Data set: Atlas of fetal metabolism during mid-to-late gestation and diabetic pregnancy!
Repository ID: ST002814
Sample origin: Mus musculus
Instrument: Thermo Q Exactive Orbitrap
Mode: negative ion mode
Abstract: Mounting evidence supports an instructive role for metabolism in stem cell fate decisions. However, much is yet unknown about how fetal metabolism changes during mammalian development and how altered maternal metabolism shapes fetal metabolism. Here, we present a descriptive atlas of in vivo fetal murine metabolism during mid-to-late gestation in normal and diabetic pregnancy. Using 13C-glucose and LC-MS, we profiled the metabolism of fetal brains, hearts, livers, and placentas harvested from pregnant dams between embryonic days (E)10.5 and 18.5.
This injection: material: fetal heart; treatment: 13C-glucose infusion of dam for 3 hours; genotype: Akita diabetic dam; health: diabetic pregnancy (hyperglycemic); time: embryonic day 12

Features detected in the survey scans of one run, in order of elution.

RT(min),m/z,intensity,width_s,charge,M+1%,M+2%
8.73,421.1158,5.6e4,19,-,-,-
8.73,229.0824,5.6e4,26,-,-,-
8.73,448.0035,5.3e4,16,-,-,-
8.73,490.0501,4.5e4,13,-,-,-
8.73,288.0054,4.3e4,19,-,-,-
8.73,265.9858,4.3e4,13,-,-,-
8.73,188.0191,3.8e4,32,-,-,-
8.73,147.0233,3.8e4,35,-,-,-
8.73,115.0491,3.5e4,32,-,-,-
8.73,130.0609,3.4e4,13,-,-,-
8.73,272.0028,2.9e4,13,-,-,-
8.73,644.0236,2.7e4,13,-,-,-
8.73,102.0628,2.7e4,228,-,-,-
8.73,111.0186,2.5e4,32,-,-,-
8.73,650.0381,2.3e4,13,-,-,-
8.73,206.0460,2.1e4,32,-,-,-
8.73,387.0779,2.0e4,19,-,-,-
8.73,217.0348,2.0e4,29,-,-,-
8.78,84.0078,2.1e5,503,-,-,-
8.78,149.0354,1.3e5,22,1,19,-
8.78,120.0280,1.3e5,19,-,-,-
8.78,73.0281,1.3e5,26,-,-,-
8.78,171.9997,1.2e5,19,-,-,-
8.78,171.0402,6.7e4,22,-,-,-
8.78,260.9931,6.5e4,19,-,-,-
8.78,273.0378,6.5e4,22,-,-,-
8.78,448.1123,6.4e4,35,-,-,-
8.78,259.9842,5.7e4,22,-,-,-
8.78,202.0714,3.1e4,26,-,-,-
8.78,247.9840,2.7e4,13,-,-,-
8.78,246.9676,2.6e4,16,-,-,-
8.78,129.9919,2.5e4,13,-,-,-
8.78,420.0074,2.4e4,16,-,-,-
8.78,100.0108,1.8e4,13,-,-,-
8.78,131.0248,1.7e4,16,-,-,-
8.78,137.9393,1.6e4,42,-,-,-
8.83,373.0290,8.0e4,16,-,-,-
8.83,184.9670,5.1e4,36,-,-,-
8.83,769.0747,5.1e4,13,-,-,-
8.83,189.0506,3.5e4,22,-,-,-
8.83,122.9663,3.1e4,39,-,-,-
8.83,156.9420,2.9e4,32,-,-,-
8.83,421.0387,2.3e4,29,-,-,-
8.83,182.9767,2.2e4,43,-,-,-
8.83,261.1493,1.8e4,228,-,-,-
8.88,351.0469,1.8e5,16,-,-,-
8.88,120.0190,9.0e4,23,-,-,-
8.88,514.0481,4.3e4,13,-,-,-
8.88,235.9612,3.6e4,16,-,-,-
8.88,461.0242,3.5e4,16,-,-,-
8.88,354.0200,3.0e4,13,-,-,-
8.88,182.9461,2.8e4,46,-,-,-
8.88,292.0674,2.6e4,26,-,-,-
8.94,398.1296,2.2e5,20,1,16,-
8.94,140.0280,1.3e5,23,-,-,-
8.94,122.0234,9.6e4,48,-,-,-
8.94,195.9685,8.6e4,20,-,-,-
8.94,223.9933,7.9e4,23,-,-,-
8.94,539.1484,7.8e4,16,-,-,-
8.94,492.0658,7.8e4,13,-,-,-
8.94,182.9551,7.7e4,119,-,-,-
8.94,201.9854,7.0e4,20,-,-,-
8.94,323.0771,6.1e4,20,-,-,-
8.94,278.0514,4.9e4,26,-,-,-
8.94,350.0490,4.6e4,20,-,-,-
8.94,172.0241,4.5e4,42,-,-,-
8.94,294.0827,4.0e4,20,-,-,-
8.94,139.9988,3.5e4,13,-,-,-
8.94,179.9965,3.5e4,23,-,-,-
8.94,179.9906,3.0e4,13,-,-,-
8.94,241.9595,2.8e4,16,-,-,-
8.94,177.9665,2.7e4,16,-,-,-
8.94,332.0384,2.7e4,13,-,-,-
8.94,157.0131,2.6e4,23,-,-,-
8.94,140.0542,2.5e4,20,-,-,-
8.94,140.0195,1.8e4,13,-,-,-
8.99,347.0392,2.4e5,20,1,19,-
8.99,422.0495,2.3e5,13,-,-,-
8.99,217.9883,2.3e5,16,-,-,-
8.99,351.0991,2.0e5,20,1,11,-
8.99,239.0338,1.8e5,23,-,-,-
8.99,340.9970,1.6e5,16,-,-,-
8.99,177.0395,1.6e5,26,-,-,-
8.99,264.0357,1.3e5,23,-,-,-
8.99,102.0264,1.3e5,16,-,-,-
8.99,160.0239,1.3e5,20,-,-,-
8.99,563.0681,1.1e5,13,-,-,-
8.99,180.0034,1.1e5,23,-,-,-
8.99,585.0506,1.0e5,13,-,-,-
8.99,266.0879,9.2e4,16,-,-,-
8.99,219.9774,9.0e4,26,-,-,-
8.99,466.0135,8.2e4,13,-,-,-
8.99,260.0884,7.8e4,20,-,-,-
8.99,295.9660,7.8e4,13,-,-,-
8.99,233.0773,7.6e4,26,-,-,-
8.99,167.0087,7.5e4,23,-,-,-
8.99,318.9774,6.9e4,16,-,-,-
8.99,208.0242,5.5e4,20,-,-,-
8.99,103.0298,5.3e4,13,-,-,-
8.99,324.9942,5.3e4,16,-,-,-
8.99,280.0129,5.1e4,64,-,-,-
8.99,318.9864,5.0e4,13,-,-,-
8.99,123.0187,5.0e4,26,-,-,-
8.99,141.0077,4.8e4,20,-,-,-
8.99,295.0804,4.6e4,16,-,-,-
8.99,370.0303,4.4e4,13,-,-,-
8.99,194.9049,4.3e4,24,-,-,-
8.99,263.9416,3.1e4,13,-,-,-
8.99,196.0241,2.2e4,32,-,-,-
8.99,276.0833,2.2e4,13,-,-,-
9.05,219.0615,1.2e5,17,-,-,-
9.05,274.1406,9.0e4,16,-,-,-
9.05,342.0566,8.1e4,13,-,-,-
9.05,148.0232,8.1e4,16,-,-,-
9.05,246.0250,7.7e4,20,-,-,-
9.05,253.0498,5.5e4,29,-,-,-
9.05,622.0678,5.5e4,24,-,-,-
9.05,232.0210,4.9e4,20,-,-,-
9.05,246.0726,4.1e4,13,-,-,-
9.05,201.0510,3.9e4,16,-,-,-
9.05,139.9877,2.3e4,13,-,-,-
9.10,259.9703,2.7e5,17,-,-,-
9.10,182.0086,1.9e5,33,-,-,-
9.10,400.9890,1.6e5,13,-,-,-
9.10,194.9960,1.5e5,20,-,-,-
9.10,297.9550,1.4e5,10,-,-,-
9.10,379.0072,1.3e5,13,-,-,-
9.10,248.0771,6.9e4,17,-,-,-
9.10,209.0197,6.4e4,17,-,-,-
9.10,400.0408,4.0e4,17,-,-,-
9.10,210.0159,3.1e4,36,-,-,-
9.10,275.9354,2.9e4,13,-,-,-
9.10,302.0642,2.5e4,17,-,-,-
9.10,234.0281,2.4e4,20,-,-,-
9.10,88.9867,1.8e4,35,-,-,-
9.16,136.0225,2.8e5,14,-,-,-
9.16,335.9651,2.2e5,14,-,-,-
9.16,288.9964,2.0e5,14,-,-,-
9.16,357.9469,1.8e5,17,-,-,-
9.16,138.0184,1.3e5,27,-,-,-
9.16,326.9881,1.1e5,14,-,-,-
9.16,322.0440,1.1e5,20,-,-,-
9.16,252.9238,8.0e4,14,-,-,-
9.16,167.0009,7.2e4,17,-,-,-
9.16,341.0878,6.1e4,14,-,-,-
9.16,96.9641,5.2e4,10,-,-,-
9.16,574.9601,4.8e4,10,-,-,-
9.16,213.0146,4.7e4,14,-,-,-
9.16,105.0180,4.6e4,122,-,-,-
9.16,364.0650,4.4e4,17,-,-,-
9.16,408.1075,4.0e4,14,-,-,-
9.16,270.0287,2.3e4,74,-,-,-
9.16,206.0087,2.2e4,20,-,-,-
9.22,140.9161,2.3e5,20,-,-,-
9.22,307.0068,1.9e5,14,-,-,-
9.22,396.0002,1.4e5,17,-,-,-
9.22,433.9416,1.1e5,17,-,-,-
9.22,96.9577,1.1e5,17,-,-,-
9.22,238.8937,1.0e5,17,-,-,-
9.22,220.8831,9.9e4,20,-,-,-
9.22,531.9182,9.5e4,17,-,-,-
9.22,455.9241,8.8e4,17,-,-,-
9.22,196.8939,8.2e4,30,-,-,-
9.22,236.9020,8.2e4,40,-,-,-
9.22,537.0409,5.4e4,20,-,-,-
9.22,553.9007,5.2e4,14,-,-,-
9.22,439.0641,4.5e4,14,-,-,-
9.22,194.9152,3.7e4,14,-,-,-
9.22,555.8639,3.7e4,14,-,-,-
9.22,256.9094,2.2e4,65,-,-,-
9.22,282.2798,2.2e4,75,-,-,-
9.22,409.1449,1.7e4,24,-,-,-
9.28,334.8791,2.5e5,30,-,-,-
9.28,71.0124,2.1e5,14,-,-,-
9.28,298.0457,2.1e5,20,-,-,-
9.28,163.0237,2.0e5,56,-,-,-
9.28,493.9991,1.6e5,20,-,-,-
9.28,133.0065,1.5e5,20,-,-,-
9.28,132.9718,1.3e5,17,-,-,-
9.28,122.9056,1.1e5,20,-,-,-
9.28,396.0221,9.7e4,20,-,-,-
9.28,196.9499,9.2e4,24,-,-,-
9.28,133.9989,7.6e4,24,-,-,-
9.28,133.0026,5.5e4,17,-,-,-
9.28,294.9271,5.3e4,20,-,-,-
9.28,318.8601,3.8e4,17,-,-,-
9.28,629.8956,3.6e4,17,-,-,-
9.28,261.0376,2.9e4,14,-,-,-
9.28,229.0711,2.8e4,20,-,-,-
9.28,295.0236,2.7e4,51,-,-,-
9.28,280.0352,2.7e4,34,-,-,-
9.28,378.8858,2.0e4,24,-,-,-
9.28,110.0235,1.9e4,27,-,-,-
9.33,390.8998,2.5e5,24,-,-,-
9.33,308.0571,2.1e5,75,1,8,-
9.33,512.8214,1.8e5,24,-,-,-
9.33,200.9854,1.5e5,24,-,-,-
9.33,510.8588,1.2e5,24,-,-,-
9.33,360.0089,1.2e5,24,-,-,-
9.33,275.0215,8.7e4,17,-,-,-
9.33,591.9758,8.3e4,14,-,-,-
9.33,96.9715,8.0e4,34,-,-,-
9.33,118.0124,7.3e4,20,-,-,-
9.33,610.7985,6.6e4,17,-,-,-
9.33,238.9765,6.0e4,17,-,-,-
9.33,406.0334,6.0e4,43,-,-,-
9.33,534.8032,5.4e4,24,-,-,-
9.33,432.8556,5.3e4,24,-,-,-
9.33,137.0236,5.1e4,30,-,-,-
9.33,515.9811,4.2e4,17,-,-,-
9.33,428.8447,4.2e4,27,-,-,-
9.33,158.9242,4.2e4,40,-,-,-
9.33,350.9493,4.1e4,17,-,-,-
9.33,418.0044,4.1e4,20,-,-,-
9.33,72.0158,4.0e4,17,-,-,-
9.33,543.0290,4.0e4,17,-,-,-
9.33,608.8349,3.9e4,20,-,-,-
9.33,560.1385,3.3e4,20,-,-,-
9.33,308.9681,3.2e4,24,-,-,-
9.33,613.9577,3.1e4,14,-,-,-
9.33,250.0023,3.0e4,17,-,-,-
9.33,215.0089,2.8e4,260,-,-,-
9.33,457.9854,2.6e4,17,-,-,-
9.33,185.0808,2.0e4,238,-,-,-
9.38,262.0322,2.6e5,27,1,25,-
9.38,363.0190,1.8e5,24,-,-,-
9.38,266.9673,1.5e5,20,-,-,-
9.38,454.9755,1.5e5,24,1,22,14
9.38,133.0542,1.4e5,13,-,-,-
9.38,96.9787,1.2e5,17,-,-,-
9.38,134.0332,1.2e5,17,-,-,-
9.38,98.9725,9.7e4,30,-,-,-
9.38,171.9996,9.5e4,20,-,-,-
9.38,96.9587,9.3e4,34,-,-,-
9.38,133.0351,8.3e4,13,-,-,-
9.38,414.8452,8.0e4,27,-,-,-
9.38,252.9726,7.6e4,20,-,-,-
9.38,203.0664,6.8e4,20,-,-,-
9.38,480.9813,6.2e4,20,-,-,-
9.38,434.8633,6.2e4,30,-,-,-
9.38,135.0370,6.1e4,13,-,-,-
9.38,504.0104,5.7e4,30,-,-,-
9.38,272.9471,4.5e4,24,-,-,-
9.38,488.8763,4.4e4,17,-,-,-
9.38,194.9748,4.2e4,20,-,-,-
9.38,393.0433,4.2e4,20,-,-,-
9.38,362.0144,3.7e4,20,-,-,-
9.38,72.9917,3.7e4,24,-,-,-
9.38,330.8786,3.6e4,30,-,-,-
9.38,316.9536,3.6e4,27,-,-,-
9.38,460.9958,3.6e4,20,-,-,-
9.38,601.9876,3.5e4,24,-,-,-
9.38,738.9824,3.4e4,13,-,-,-
9.38,630.8165,3.1e4,27,-,-,-
9.38,269.9774,3.1e4,17,-,-,-
9.38,632.7799,3.0e4,20,-,-,-
9.38,253.9760,2.7e4,17,-,-,-
9.38,90.0264,2.3e4,82,-,-,-
9.38,178.9390,1.9e4,20,-,-,-
9.38,216.9152,1.8e4,30,-,-,-
9.38,552.9520,1.8e4,13,-,-,-
9.38,280.9094,1.6e4,24,-,-,-
9.38,250.1445,1.5e4,50,-,-,-
9.44,132.9952,1.9e5,20,-,-,-
9.44,132.9732,9.8e4,24,-,-,-
9.44,390.0194,8.7e4,17,-,-,-
9.44,484.9856,5.2e4,14,-,-,-
9.44,532.8412,4.9e4,27,-,-,-
9.44,574.9345,4.8e4,24,-,-,-
9.44,190.9507,3.8e4,17,-,-,-
9.44,232.9017,3.7e4,47,-,-,-
9.44,416.9654,3.0e4,20,-,-,-
9.44,296.0559,2.9e4,14,-,-,-
9.50,292.0428,2.1e5,20,-,-,-
9.50,293.0461,1.3e5,20,1,31,-
9.50,198.0035,7.3e4,23,-,-,-
9.50,352.8896,6.0e4,34,-,-,-
9.50,307.1506,5.3e4,24,-,-,-
9.50,146.0082,5.2e4,23,-,-,-
9.50,454.8375,4.5e4,34,-,-,-
9.50,232.8929,4.4e4,68,-,-,-
9.50,180.9511,4.4e4,75,-,-,-
9.50,330.8701,4.2e4,37,-,-,-
9.50,236.9872,2.7e4,34,-,-,-
9.50,392.0267,2.5e4,24,-,-,-
9.50,335.1568,2.5e4,17,-,-,-
9.50,417.0199,2.5e4,27,-,-,-
9.50,321.0494,1.9e4,17,-,-,-
9.50,212.0193,1.8e4,17,-,-,-
9.50,496.9316,1.6e4,17,-,-,-
9.55,198.9170,9.6e4,47,-,-,-
9.55,336.8866,6.8e4,40,-,-,-
9.55,535.0360,4.4e4,17,-,-,-
9.55,356.8608,4.3e4,40,-,-,-
9.55,351.1042,4.2e4,17,-,-,-
9.55,377.0120,4.0e4,13,-,-,-
9.55,96.9804,3.6e4,40,-,-,-
9.55,135.0113,3.6e4,34,-,-,-
9.55,135.0439,3.4e4,242,-,-,-
9.55,276.8948,3.0e4,40,-,-,-
9.55,497.0541,2.6e4,14,-,-,-
9.55,394.8455,2.1e4,37,-,-,-
9.55,408.9911,2.0e4,14,-,-,-
9.55,320.0465,1.7e4,23,-,-,-
9.55,278.0514,1.7e4,13,-,-,-
9.55,99.0074,1.5e4,14,-,-,-
9.55,236.1730,1.2e4,30,-,-,-
9.61,189.0507,2.7e5,20,1,12,-
9.61,258.9775,1.5e5,20,-,-,-
9.61,304.9911,1.4e5,20,-,-,-
9.61,282.0200,9.6e4,20,2,43,-
9.61,411.9948,8.3e4,23,-,-,-
9.61,356.9543,6.9e4,17,-,-,-
9.61,184.0006,6.7e4,20,-,-,-
9.61,128.9841,5.2e4,17,-,-,-
9.61,423.0219,4.9e4,13,-,-,-
9.61,326.9729,4.8e4,23,-,-,-
9.61,685.0055,4.7e4,20,-,-,-
9.61,328.9365,4.2e4,24,-,-,-
9.61,242.0335,3.7e4,17,-,-,-
9.61,663.0236,3.6e4,17,-,-,-
9.61,782.9827,3.4e4,14,-,-,-
9.61,466.9990,3.3e4,13,-,-,-
9.61,387.0918,3.1e4,13,-,-,-
9.61,285.0298,3.1e4,13,-,-,-
9.61,258.0380,2.9e4,34,-,-,-
9.61,304.9817,2.6e4,24,-,-,-
9.61,135.0328,2.2e4,30,-,-,-
9.61,374.0754,2.2e4,24,-,-,-
9.61,379.0183,2.1e4,17,-,-,-
9.61,525.9916,1.9e4,23,-,-,-
9.61,221.0296,1.8e4,20,-,-,-
9.61,74.0234,1.6e4,20,-,-,-
9.67,181.0133,2.1e5,20,-,-,-
9.67,570.0631,1.8e5,20,-,-,-
9.67,289.1151,1.1e5,20,-,-,-
9.67,391.0248,9.2e4,30,-,-,-
9.67,415.0360,7.8e4,20,-,-,-
9.67,587.0289,5.6e4,20,-,-,-
9.67,346.9471,5.5e4,27,-,-,-
9.67,280.9814,5.0e4,20,-,-,-
9.67,252.0181,3.8e4,27,-,-,-
9.67,361.0105,3.7e4,47,-,-,-
9.67,283.0230,3.0e4,16,-,-,-
9.67,426.9130,2.5e4,20,-,-,-
9.67,153.9969,2.0e4,16,-,-,-
9.67,196.0214,2.0e4,13,-,-,-
9.67,154.9809,1.8e4,17,-,-,-
9.67,522.0393,1.7e4,20,-,-,-
9.67,358.8865,1.6e4,51,-,-,-
9.72,603.9644,2.0e5,20,1,12,-
9.72,293.9688,1.5e5,24,-,-,-
9.72,723.9214,5.7e4,17,-,-,-
9.72,176.0189,5.7e4,24,-,-,-
9.72,94.9916,4.4e4,23,-,-,-
9.72,95.0237,4.1e4,24,-,-,-
9.72,371.9458,4.0e4,20,-,-,-
9.72,228.9959,3.9e4,30,-,-,-
9.72,252.4902,3.6e4,20,-,-,-
9.72,500.9709,3.5e4,17,-,-,-
9.72,126.0019,3.3e4,20,-,-,-
9.72,701.9409,3.2e4,17,-,-,-
9.72,203.0188,2.8e4,17,-,-,-
9.72,315.9503,2.5e4,13,-,-,-
9.72,207.0038,2.3e4,44,-,-,-
9.72,390.9540,2.2e4,17,-,-,-
9.72,144.0654,1.5e4,241,-,-,-
9.78,527.9546,2.7e5,27,1,31,16
9.78,362.0503,2.4e5,17,1,14,-
9.78,426.0218,2.3e5,27,1,11,-
9.78,263.4751,1.6e5,23,2,25,-
9.78,536.0678,1.2e5,17,-,-,-
9.78,625.9452,1.1e5,20,-,-,-
9.78,425.0801,1.1e5,17,-,-,-
9.78,319.0430,1.0e5,37,-,-,-
9.78,543.9338,5.8e4,27,-,-,-
9.78,201.9807,5.1e4,20,-,-,-
9.78,314.8799,4.5e4,64,-,-,-
9.78,197.0196,4.1e4,24,-,-,-
9.78,641.9114,4.1e4,23,-,-,-
9.78,138.0295,3.3e4,30,-,-,-
9.78,264.4733,3.1e4,17,-,-,-
9.78,460.0263,2.9e4,13,-,-,-
9.78,511.0036,2.8e4,20,-,-,-
9.78,182.9470,2.6e4,41,-,-,-
9.78,104.0340,2.2e4,20,-,-,-
9.78,663.8943,2.1e4,27,-,-,-
9.78,549.9377,1.5e4,34,-,-,-
9.78,346.0553,1.4e4,31,-,-,-
9.83,132.0290,2.3e5,24,-,-,-
9.83,176.0384,2.0e5,17,-,-,-
9.83,198.9875,1.3e5,24,-,-,-
9.83,177.0419,9.0e4,17,-,-,-
9.83,317.0985,7.9e4,20,-,-,-
9.83,372.0349,7.4e4,17,-,-,-
9.83,456.0210,6.8e4,17,-,-,-
9.83,133.0323,5.5e4,24,-,-,-
9.83,273.0127,5.3e4,14,-,-,-
9.83,415.0752,4.2e4,14,-,-,-
9.83,154.9974,3.9e4,27,-,-,-
